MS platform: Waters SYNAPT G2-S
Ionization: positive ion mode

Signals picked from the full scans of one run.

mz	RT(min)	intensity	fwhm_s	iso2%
315.179	9.08	3.9e2	72	-
227.127	9.08	3.4e2	45	-
399.157	9.08	2.3e2	20	-
363.250	9.14	1.8e3	23	-
181.073	9.14	4.1e2	93	-
241.180	9.14	2.5e2	25	-
309.204	9.21	1.3e3	37	-
399.213	9.21	6.8e2	40	-
350.253	9.21	5.7e2	93	-
311.126	9.21	5.0e2	32	-
284.814	9.21	3.0e2	28	-
307.225	9.27	5.9e2	21	-
487.325	9.27	4.1e2	28	-
443.333	9.35	1.6e3	28	-
305.245	9.35	1.5e3	25	-
487.360	9.35	1.2e3	33	-
622.470	9.35	8.6e2	25	-
579.350	9.35	6.3e2	33	-
580.425	9.35	4.4e2	17	-
621.270	9.35	2.5e2	37	-
403.244	9.41	2.1e3	12	-
333.274	9.41	6.0e2	24	-
373.220	9.41	5.9e2	32	-
319.261	9.41	5.4e2	20	-
338.341	9.41	4.9e2	70	-
136.049	9.41	4.4e2	101	-
283.262	9.41	4.2e2	45	-
623.381	9.41	3.8e2	37	-
153.066	9.41	3.4e2	158	-
141.067	9.41	3.2e2	45	-
263.162	9.41	3.1e2	32	-
274.096	9.41	2.7e2	28	-
345.202	9.41	2.5e2	25	-
592.812	9.41	2.3e2	37	-
735.519	9.49	1.4e3	12	-
445.167	9.49	1.1e3	20	-
691.502	9.49	9.0e2	15	-
467.296	9.49	6.7e2	24	-
351.251	9.49	6.2e2	33	-
104.071	9.49	4.9e2	101	-
280.096	9.49	4.1e2	52	-
302.078	9.49	4.1e2	129	-
365.105	9.49	3.9e2	44	-
284.331	9.49	3.8e2	101	-
665.299	9.49	3.7e2	57	-
391.281	9.49	3.6e2	25	-
103.076	9.49	3.4e2	32	-
605.389	9.49	3.2e2	33	-
540.799	9.49	3.0e2	33	-
164.930	9.49	2.8e2	73	-
192.112	9.49	2.6e2	33	-
399.308	9.55	2.3e3	32	-
373.235	9.55	2.0e3	17	-
371.256	9.55	1.9e3	20	-
236.167	9.55	1.1e3	141	-
779.143	9.55	5.9e2	40	-
444.338	9.55	4.3e2	20	-
787.582	9.55	4.3e2	44	-
274.171	9.55	3.7e2	44	-
456.838	9.55	3.7e2	28	-
361.245	9.55	3.6e2	57	-
271.113	9.55	2.3e2	24	-
171.149	9.61	1.9e3	258	-
216.837	9.61	8.7e2	68	-
258.279	9.61	7.9e2	229	-
339.250	9.61	7.8e2	20	-
382.316	9.61	6.3e2	65	-
331.226	9.61	5.1e2	48	-
758.220	9.61	5.0e2	20	-
236.998	9.61	3.0e2	60	-
282.279	9.69	2.3e3	17	-
413.288	9.69	1.5e3	17	-
114.067	9.69	1.3e3	85	-
337.104	9.69	1.3e3	249	-
481.313	9.69	9.1e2	28	-
369.260	9.69	8.8e2	24	-
174.082	9.69	8.0e2	80	-
136.022	9.69	7.1e2	77	-
609.358	9.69	7.0e2	24	-
137.071	9.69	5.0e2	189	-
152.022	9.69	4.7e2	60	-
242.848	9.69	4.7e2	88	-
362.762	9.69	4.7e2	37	-
399.246	9.69	4.7e2	65	-
333.151	9.69	4.5e2	108	-
377.325	9.69	4.3e2	28	-
245.136	9.69	4.1e2	33	-
335.255	9.69	3.8e2	20	-
258.821	9.69	3.4e2	97	-
533.219	9.69	3.4e2	113	-
333.334	9.69	3.3e2	52	-
802.798	9.69	2.8e2	25	-
166.086	9.69	2.6e2	40	-
381.260	9.69	2.4e2	57	-
200.863	9.75	1.8e3	72	-
427.304	9.75	1.3e3	24	-
595.345	9.75	8.6e2	28	-
218.108	9.75	7.1e2	245	-
449.198	9.75	5.2e2	136	-
284.823	9.75	4.5e2	25	-
305.156	9.75	4.3e2	40	-
193.132	9.75	4.2e2	110	-
780.151	9.75	4.2e2	70	-
781.148	9.75	4.0e2	48	-
397.291	9.75	3.9e2	21	-
277.177	9.75	2.4e2	28	-
252.876	9.83	7.9e2	100	-
138.055	9.83	7.0e2	68	-
359.103	9.83	5.6e2	25	-
353.265	9.83	5.3e2	40	-
343.172	9.83	5.0e2	104	-
251.125	9.83	4.9e2	98	-
779.154	9.83	4.3e2	28	-
284.814	9.83	3.6e2	41	-
120.081	9.83	3.2e2	20	-
295.153	9.83	2.3e2	37	-
360.243	9.88	1.5e3	157	-
341.245	9.88	1.4e3	28	-
224.029	9.88	8.9e2	121	-
381.109	9.88	8.2e2	245	-
175.133	9.88	5.0e2	37	-
250.178	9.88	4.9e2	181	-
761.576	9.88	4.3e2	93	-
529.369	9.88	4.1e2	23	-
759.217	9.88	3.7e2	25	-
135.092	9.88	3.7e2	40	-
489.191	9.88	3.3e2	53	-
410.855	9.88	2.8e2	37	-
205.108	9.88	2.7e2	32	-
171.100	9.96	1.4e3	254	-
501.375	9.96	1.2e3	15	-
457.328	9.96	1.1e3	15	-
243.120	9.96	1.1e3	245	-
637.392	9.96	1.1e3	15	-
495.331	9.96	7.2e2	25	-
430.389	9.96	6.6e2	25	-
336.837	9.96	6.3e2	113	-
352.899	9.96	5.3e2	45	-
829.722	9.96	5.0e2	40	-
352.807	9.96	4.8e2	48	-
318.124	9.96	3.3e2	28	-
719.532	9.96	2.9e2	33	-
232.810	9.96	2.8e2	48	-
327.100	10.02	2.0e3	20	-
343.131	10.02	1.7e3	37	-
379.114	10.02	6.8e2	20	-
285.206	10.02	5.4e2	24	-
361.236	10.02	4.7e2	28	-
677.470	10.02	4.3e2	48	-
134.071	10.02	4.2e2	20	-
612.183	10.02	2.8e2	37	-
299.182	10.02	2.4e2	65	-
261.109	10.08	1.9e3	185	-
301.075	10.08	1.7e3	169	-
279.093	10.08	1.7e3	230	-
466.318	10.08	1.5e3	20	-
289.122	10.08	1.3e3	28	-
377.209	10.08	9.4e2	37	-
239.089	10.08	7.7e2	298	-
176.118	10.08	6.8e2	225	-
220.112	10.08	6.4e2	133	-
385.288	10.08	6.0e2	37	-
259.114	10.08	4.6e2	61	-
359.106	10.08	4.6e2	52	-
447.101	10.08	4.3e2	16	-
771.611	10.08	4.3e2	52	-
817.662	10.08	4.2e2	53	-
308.207	10.08	4.1e2	134	-
175.099	10.08	3.3e2	32	-
235.131	10.08	3.2e2	28	-
310.202	10.08	2.9e2	37	-
154.098	10.08	2.7e2	32	-
199.181	10.16	1.4e3	242	-
284.295	10.16	9.5e2	43	-
185.115	10.16	8.4e2	161	-
207.111	10.16	6.4e2	166	-
216.128	10.16	6.4e2	57	-
227.127	10.16	5.6e2	41	-
455.333	10.16	5.2e2	21	-
287.146	10.16	4.2e2	169	-
277.103	10.16	3.4e2	40	-
133.076	10.16	3.1e2	61	-
631.114	10.16	2.9e2	37	-
181.109	10.16	2.7e2	61	-
169.088	10.16	2.1e2	32	-
385.234	10.22	2.6e3	16	-
347.131	10.22	4.0e2	152	-
691.494	10.22	4.0e2	28	-
259.093	10.22	3.4e2	52	-
828.721	10.22	2.4e2	37	-
292.073	10.22	2.4e2	32	-
495.337	10.30	2.6e3	21	-
339.286	10.30	2.1e3	23	-
268.850	10.30	8.6e2	97	-
289.154	10.30	5.9e2	80	-
274.170	10.30	5.9e2	141	-
404.826	10.30	4.8e2	53	-
151.087	10.30	4.3e2	212	-
388.850	10.30	3.4e2	89	-
327.250	10.30	3.3e2	48	-
588.804	10.30	2.8e2	48	-
650.846	10.35	7.6e2	121	-
329.192	10.35	4.1e2	80	-
472.811	10.35	3.9e2	73	-
313.162	10.35	3.9e2	77	-
150.092	10.35	3.0e2	56	-
361.146	10.43	1.4e3	240	-
310.912	10.43	6.8e2	101	-
150.128	10.43	5.7e2	80	-
634.873	10.43	5.3e2	60	-
608.785	10.43	4.6e2	45	-
540.800	10.43	4.4e2	25	-
192.114	10.43	3.5e2	48	-
231.145	10.43	3.0e2	20	-
180.066	10.43	2.9e2	45	-
126.067	10.43	2.2e2	35	-
524.361	10.49	2.3e3	25	-
187.126	10.49	1.2e3	253	-
498.899	10.49	8.3e2	73	-
383.315	10.49	5.8e2	15	-
139.124	10.49	5.3e2	213	-
495.333	10.49	4.9e2	40	-
802.795	10.49	4.7e2	48	-
229.068	10.49	4.6e2	212	-
155.155	10.49	3.7e2	88	-
167.119	10.49	3.7e2	149	-
350.266	10.49	3.6e2	35	-
179.118	10.49	2.9e2	65	-
189.052	10.49	2.9e2	45	-
831.682	10.49	2.7e2	56	-
705.505	10.55	1.0e3	32	-
301.162	10.55	9.2e2	177	-
320.863	10.55	8.5e2	88	-
691.488	10.55	4.0e2	52	-
398.241	10.55	4.0e2	277	-
776.797	10.55	3.7e2	101	-
370.867	10.55	3.6e2	101	-
465.171	10.55	3.5e2	20	-
395.242	10.55	3.0e2	56	-
261.131	10.63	1.4e3	213	-
285.130	10.63	6.0e2	118	-
193.133	10.63	5.6e2	204	-
504.846	10.63	4.6e2	25	-
388.393	10.63	3.8e2	28	-
305.157	10.63	3.7e2	56	-
165.139	10.63	3.2e2	96	-
786.820	10.69	5.8e2	85	-
151.124	10.69	5.7e2	104	-
338.109	10.69	3.8e2	61	-
289.066	10.69	2.8e2	76	-
100.076	10.69	2.7e2	53	-
271.188	10.77	1.1e3	212	-
331.209	10.77	9.6e2	164	-
215.089	10.77	9.1e2	242	-
405.172	10.77	7.6e2	166	-
280.095	10.77	4.6e2	45	-
134.072	10.77	4.4e2	40	-
427.210	10.77	4.1e2	28	-
168.113	10.77	3.4e2	132	-
179.128	10.77	2.6e2	84	-
443.183	10.77	2.6e2	23	-
213.146	10.82	1.0e3	240	-
152.118	10.82	6.5e2	121	-
304.300	10.82	6.4e2	89	-
789.631	10.82	4.3e2	40	-
156.081	10.82	3.8e2	101	-
204.123	10.82	3.7e2	53	-
161.019	10.82	2.5e2	81	-
284.824	10.82	2.3e2	45	-
257.136	10.90	1.4e3	237	-
566.885	10.90	7.6e2	60	-
175.132	10.90	6.8e2	78	-
361.239	10.90	4.9e2	56	-
243.929	10.90	3.0e2	33	-
832.684	10.90	2.9e2	33	-
123.942	10.90	2.9e2	32	-
227.954	10.90	2.8e2	71	-
794.764	10.90	2.3e2	32	-
718.834	10.96	8.4e2	53	-
259.115	10.96	5.8e2	64	-
244.924	10.96	5.5e2	51	-
229.105	10.96	4.9e2	129	-
293.172	10.96	4.4e2	116	-
489.194	10.96	3.2e2	53	-
286.310	10.96	3.0e2	23	-
831.674	10.96	2.8e2	28	-
187.144	10.96	2.6e2	36	-
582.400	11.02	2.1e3	12	-
333.094	11.02	6.3e2	101	-
147.092	11.02	4.2e2	225	-
682.793	11.02	4.0e2	60	-
149.107	11.02	3.6e2	154	-
181.108	11.02	3.5e2	84	-
130.159	11.02	3.2e2	73	-
262.114	11.02	2.9e2	43	-
180.102	11.02	2.2e2	36	-
230.248	11.10	1.4e3	230	-
579.923	11.10	7.5e2	28	-
640.819	11.10	5.3e2	132	-
803.650	11.10	4.9e2	45	-
262.179	11.10	4.5e2	80	-
329.192	11.10	4.2e2	92	-
178.134	11.10	3.8e2	144	-
443.299	11.10	3.6e2	65	-
473.343	11.10	3.3e2	56	-
359.204	11.10	3.1e2	88	-
456.836	11.10	2.4e2	36	-
202.134	11.10	2.3e2	48	-
172.152	11.10	2.2e2	48	-
289.125	11.16	5.6e2	101	-
303.104	11.16	4.7e2	144	-
818.767	11.16	4.0e2	136	-
624.845	11.16	3.2e2	109	-
192.150	11.16	2.6e2	44	-
259.915	11.16	2.3e2	23	-
520.817	11.16	2.3e2	51	-
111.092	11.23	8.2e2	213	-
285.203	11.23	8.0e2	133	-
326.378	11.23	7.6e2	229	-
498.904	11.23	4.7e2	36	-
191.129	11.23	3.5e2	210	-
556.859	11.23	3.3e2	185	-
138.092	11.23	2.9e2	63	-
557.092	11.23	2.7e2	36	-
200.238	11.23	2.5e2	44	-
818.670	11.23	2.1e2	56	-
326.381	11.29	8.2e2	28	-
666.823	11.29	7.2e2	104	-
329.228	11.29	4.6e2	91	-
734.816	11.29	4.1e2	60	-
329.156	11.29	3.8e2	250	-
362.150	11.29	3.8e2	40	-
163.123	11.29	3.5e2	72	-
829.718	11.29	3.3e2	33	-
430.392	11.29	3.2e2	28	-
284.329	11.29	2.5e2	21	-
766.753	11.29	2.4e2	28	-
214.253	11.29	2.2e2	44	-
611.419	11.37	1.5e3	15	-
146.980	11.37	5.9e2	56	-
546.822	11.37	3.4e2	88	-
653.284	11.37	3.1e2	36	-
396.874	11.37	2.9e2	64	-
231.100	11.37	2.0e2	32	-
135.003	11.43	7.3e2	240	-
734.807	11.43	6.7e2	104	-
455.315	11.43	5.4e2	28	-
354.894	11.43	3.8e2	92	-
249.048	11.43	3.3e2	44	-
199.094	11.43	3.3e2	44	-
292.071	11.43	3.2e2	44	-
838.832	11.43	3.1e2	48	-
815.699	11.43	3.0e2	23	-
173.107	11.43	3.0e2	84	-
154.098	11.43	2.8e2	60	-
287.090	11.43	2.2e2	28	-
386.842	11.43	2.1e2	28	-
159.100	11.43	2.1e2	32	-
493.348	11.49	1.2e3	23	-
802.795	11.49	5.3e2	56	-
133.076	11.49	3.7e2	165	-
241.104	11.49	3.1e2	25	-
792.769	11.49	3.1e2	109	-
220.108	11.49	3.0e2	28	-
181.118	11.49	2.2e2	48	-
302.075	11.49	2.1e2	28	-
383.125	11.57	5.3e2	20	-
817.661	11.57	4.7e2	149	-
770.850	11.57	3.9e2	61	-
352.102	11.57	3.8e2	177	-
188.118	11.57	3.0e2	116	-
463.876	11.57	3.0e2	48	-
630.783	11.57	2.0e2	16	-
677.438	11.62	1.2e3	21	-
367.150	11.62	6.8e2	23	-
829.724	11.62	5.0e2	59	-
241.177	11.62	3.9e2	28	-
227.126	11.62	3.7e2	51	-
251.045	11.62	3.4e2	25	-
557.095	11.62	3.2e2	28	-
134.096	11.62	2.7e2	76	-
125.108	11.70	1.6e3	225	-
640.944	11.70	5.6e2	16	-
638.464	11.70	4.1e2	28	-
333.098	11.70	4.1e2	23	-
174.103	11.70	3.2e2	117	-
316.182	11.70	2.7e2	56	-
182.190	11.70	2.7e2	56	-
255.157	11.70	2.6e2	61	-
422.883	11.70	2.6e2	25	-
240.004	11.70	2.0e2	41	-
229.106	11.76	4.6e2	116	-
787.577	11.76	4.6e2	31	-
178.160	11.76	3.5e2	96	-
656.792	11.76	3.3e2	112	-
377.178	11.76	2.7e2	36	-
284.331	11.76	2.7e2	51	-
116.052	11.76	2.1e2	36	-
178.098	11.76	1.9e2	36	-
414.271	11.84	6.4e2	36	-
